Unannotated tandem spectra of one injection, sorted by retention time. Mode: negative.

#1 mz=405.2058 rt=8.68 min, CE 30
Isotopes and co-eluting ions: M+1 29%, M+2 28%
61.987 179
83.049 39
116.927 39
161.001 22
163.112 84
205.159 29
207.102 145
221.279 22
245.191 39
289.183 35
315.200 33
333.208 107
351.219 131
369.229 999
370.232 121

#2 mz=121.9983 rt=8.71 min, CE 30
61.987 86
65.997 25
66.033 66
94.028 999
94.979 21
95.013 121
95.032 22
121.999 22

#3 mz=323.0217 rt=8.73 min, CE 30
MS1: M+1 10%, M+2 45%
53.243 300
59.105 317
67.713 368
70.158 377
76.225 363
92.674 858
94.749 374
107.577 375
108.779 406
110.556 390
127.657 465
154.946 999
172.957 403
266.338 423
317.295 491

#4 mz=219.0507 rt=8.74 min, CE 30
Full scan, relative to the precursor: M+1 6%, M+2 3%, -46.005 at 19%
88.039 999
93.033 125
146.081 539
146.096 134
154.946 287
159.056 982
172.957 295
175.111 160

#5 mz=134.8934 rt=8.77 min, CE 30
92.024 272
99.924 15
107.035 13
134.893 999

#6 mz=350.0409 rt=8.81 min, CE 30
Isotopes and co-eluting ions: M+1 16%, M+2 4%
61.987 514
68.024 77
191.068 999

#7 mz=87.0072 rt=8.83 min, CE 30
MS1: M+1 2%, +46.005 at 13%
59.012 121
65.092 18
87.007 999

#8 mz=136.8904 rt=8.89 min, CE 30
65.997 34
92.049 39
93.033 744
93.044 141
94.028 64
108.044 22
109.003 169
136.891 999

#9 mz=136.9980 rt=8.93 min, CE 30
65.997 35
92.049 35
93.033 999
93.044 177
94.028 84
94.036 35
108.044 42
109.003 232

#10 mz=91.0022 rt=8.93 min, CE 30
65.909 999
77.888 915

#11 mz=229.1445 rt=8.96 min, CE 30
537.178 677
575.125 754
959.257 856
1168.747 850
1215.206 895
1326.076 893
1413.079 994
1503.528 980
2255.051 999

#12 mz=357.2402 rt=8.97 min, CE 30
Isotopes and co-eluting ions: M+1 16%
86.060 65
112.039 98
113.023 25
130.050 999

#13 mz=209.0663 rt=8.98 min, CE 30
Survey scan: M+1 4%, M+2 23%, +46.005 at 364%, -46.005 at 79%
66.033 67
76.969 308
80.891 40
94.979 237
109.860 41
124.039 175
142.064 42
179.019 66
191.056 330
209.066 999

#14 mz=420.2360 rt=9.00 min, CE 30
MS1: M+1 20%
61.987 999
130.050 284

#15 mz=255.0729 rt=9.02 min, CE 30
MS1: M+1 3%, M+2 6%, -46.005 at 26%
61.032 510
71.048 639
72.990 494
128.108 546
153.018 666
181.071 580
193.161 623
237.149 999

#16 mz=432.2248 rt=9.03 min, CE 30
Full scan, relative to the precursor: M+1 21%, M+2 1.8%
61.987 999
187.097 36

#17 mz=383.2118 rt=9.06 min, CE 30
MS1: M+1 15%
61.987 47
94.979 37
205.176 11
316.891 12
383.212 999

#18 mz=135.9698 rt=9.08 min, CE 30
65.013 24
65.997 64
80.964 95
92.024 982
92.049 121
93.033 999
94.028 27
99.924 30
105.959 23
108.044 105
109.003 236
135.970 931

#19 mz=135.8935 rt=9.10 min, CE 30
65.013 25
65.997 23
80.963 78
92.024 999
92.049 93
93.027 83
93.033 463
93.044 79
99.924 51
108.044 72
109.003 145
135.894 553

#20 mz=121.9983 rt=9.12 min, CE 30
61.987 63
65.997 27
66.033 59
94.028 999
95.012 175
95.032 27
121.998 34

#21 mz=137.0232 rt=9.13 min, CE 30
92.049 58
93.033 999
93.044 180
94.028 133
108.044 36
109.003 309
137.023 475

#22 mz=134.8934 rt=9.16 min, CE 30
92.024 355
99.924 15
107.035 18
134.893 999

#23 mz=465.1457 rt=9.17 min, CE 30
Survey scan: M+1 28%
61.986 37
78.958 999
116.926 22
258.980 29
285.127 278
465.147 310

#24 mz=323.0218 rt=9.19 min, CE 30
154.946 999
172.957 150
242.089 168
269.034 137
287.046 128
292.130 104

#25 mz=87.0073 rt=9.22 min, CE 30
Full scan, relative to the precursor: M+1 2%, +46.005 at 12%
59.012 102
87.007 999

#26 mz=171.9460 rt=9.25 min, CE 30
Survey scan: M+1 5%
59.012 45
71.012 34
74.023 61
78.994 24
83.048 27
85.028 25
93.033 30
99.924 311
100.076 33
103.039 30
111.044 25
111.080 154
115.919 899
116.919 57
127.075 141
127.111 27
128.070 29
128.107 35
130.086 337
131.081 30
144.043 27
154.946 999
171.946 818

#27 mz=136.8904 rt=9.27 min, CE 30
65.997 29
92.049 37
93.033 588
93.044 107
94.028 38
99.924 19
108.044 20
109.003 198
136.891 999

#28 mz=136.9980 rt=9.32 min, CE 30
65.997 40
80.963 20
92.049 39
93.033 999
93.044 169
94.028 90
94.036 35
99.924 20
108.044 20
109.003 284

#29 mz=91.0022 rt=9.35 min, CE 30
52.780 922
54.320 999
56.463 756
67.719 905
74.863 986
77.172 907

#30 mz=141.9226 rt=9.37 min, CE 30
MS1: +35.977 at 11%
98.023 20
99.924 999
100.925 79
109.933 65
141.923 118

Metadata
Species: Mus musculus
MS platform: Thermo Q Exactive Orbitrap
Run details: strain: C57BL/6; treatment: unilateral ischemia-reperfusion (UIR); method: negative mode; material: kidney; time: day 21 after surgery
Data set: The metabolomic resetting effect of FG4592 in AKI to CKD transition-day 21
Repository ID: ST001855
